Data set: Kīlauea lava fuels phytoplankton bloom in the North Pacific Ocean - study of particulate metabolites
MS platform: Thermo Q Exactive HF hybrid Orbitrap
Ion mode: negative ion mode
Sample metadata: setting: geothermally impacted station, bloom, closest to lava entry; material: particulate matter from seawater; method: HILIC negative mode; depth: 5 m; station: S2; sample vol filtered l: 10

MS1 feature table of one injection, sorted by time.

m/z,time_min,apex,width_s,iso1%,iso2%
345.8224,15.40,7.7e4,17,-,-
174.9407,15.40,7.0e4,13,-,-
150.9496,15.40,5.7e4,10,-,-
60.9734,15.41,1.1e5,15,-,-
112.9846,15.41,5.2e4,5,-,-
138.9370,15.43,3.9e5,26,-,-
146.0451,15.43,5.0e4,7,-,-
129.0911,15.44,1.2e5,6,-,-
60.9790,15.44,9.5e4,21,-,-
94.9559,15.46,1.5e5,41,-,-
237.1246,15.46,1.3e5,26,-,-
145.0509,15.48,1.3e5,7,-,-
87.0076,15.48,1.2e5,26,-,-
296.8379,15.48,7.1e4,9,-,-
116.9275,15.49,3.5e5,11,-,-
107.0352,15.51,3.4e5,6,-,-
132.0557,15.51,1.4e5,6,-,-
118.0401,15.51,9.2e4,6,-,-
91.0290,15.51,8.4e4,15,-,-
98.0236,15.52,8.8e4,65,-,-
148.1123,15.52,5.6e4,25,-,-
60.8694,15.54,3.1e5,5,-,-
212.8725,15.54,6.1e4,9,-,-
88.9869,15.55,2.1e5,14,-,-
344.8232,15.55,9.3e4,11,-,-
192.9717,15.55,9.0e4,14,-,-
128.9670,15.57,1.1e5,10,-,-
98.9657,15.58,1.7e5,78,-,-
89.0232,15.60,9.8e4,39,-,-
138.0187,15.60,7.9e4,26,-,-
228.0699,15.61,1.1e5,42,-,-
61.0367,15.61,7.9e4,6,-,-
120.9538,15.63,9.2e4,21,-,-
61.0271,15.65,1.9e5,28,-,-
199.1699,15.65,1.0e5,16,-,-
150.9496,15.65,6.8e4,28,-,-
133.0173,15.68,1.0e5,40,-,-
61.0094,15.68,9.4e4,32,-,-
320.8283,15.68,6.8e4,13,-,-
194.9305,15.69,3.1e5,60,-,-
60.9739,15.69,9.3e4,13,-,-
253.9220,15.69,8.4e4,18,-,-
60.9744,15.69,8.1e4,11,-,-
204.8970,15.69,5.6e4,6,-,-
130.9827,15.71,8.5e4,11,-,-
88.0029,15.74,7.9e4,47,-,-
112.9845,15.74,7.9e4,17,-,-
103.9978,15.74,5.9e4,6,-,-
60.8694,15.80,3.4e5,14,-,-
99.9246,15.80,2.3e5,9,-,-
252.9212,15.82,1.8e5,64,-,-
270.0661,15.83,6.9e4,25,-,-
132.0557,15.85,2.8e5,6,-,-
134.8936,15.85,2.1e5,13,-,-
91.0290,15.85,1.9e5,9,-,-
121.0509,15.85,1.3e5,8,-,-
206.1630,15.86,6.7e4,10,-,-
61.0168,15.88,1.3e5,11,-,-
60.9737,15.88,1.1e5,26,-,-
214.0801,15.89,2.9e5,84,-,-
109.0397,15.89,2.1e5,11,-,-
60.8696,15.91,2.9e5,5,-,-
320.8280,15.92,1.2e5,8,-,-
318.8272,15.92,9.0e4,10,-,-
130.9827,15.92,8.1e4,18,-,-
161.8933,15.94,2.8e5,10,-,-
136.8908,15.94,1.2e5,22,-,-
60.9786,15.94,8.5e4,16,-,-
156.8941,15.96,3.8e5,12,-,-
158.8923,15.96,2.2e5,12,-,-
284.2681,15.96,6.6e4,16,-,-
134.9809,15.97,3.4e5,46,-,-
164.8947,15.97,2.7e5,10,-,-
241.8700,15.97,1.2e5,9,-,-
235.8712,15.97,9.6e4,19,-,-
103.0389,15.97,6.1e4,4,-,-
61.0271,16.02,1.7e5,5,-,-
61.0092,16.02,1.1e5,10,-,-
253.9221,16.02,6.3e4,15,-,-
211.2818,16.03,6.8e4,14,-,-
254.9187,16.03,5.4e4,9,-,-
386.0341,16.07,9.5e4,9,-,-
272.8551,16.07,6.9e4,9,-,-
117.0397,16.11,1.5e5,37,-,-
117.0183,16.11,8.1e4,41,-,-
60.9793,16.11,7.9e4,6,-,-
208.9497,16.11,7.6e4,13,-,-
270.0660,16.11,6.6e4,18,-,-
176.9320,16.13,5.5e4,6,-,-
61.0170,16.16,1.4e5,18,-,-
268.8990,16.16,1.3e5,30,-,-
60.9669,16.17,1.6e5,20,-,-
134.9597,16.17,9.3e4,130,-,-
60.8694,16.19,3.3e5,10,-,-
150.9496,16.19,8.7e4,6,-,-
140.9820,16.20,9.7e4,10,-,-
222.9300,16.20,8.0e4,11,-,-
85.0283,16.20,6.4e4,12,-,-
96.9763,16.24,1.0e5,21,-,-
143.9147,16.27,1.6e5,56,-,-
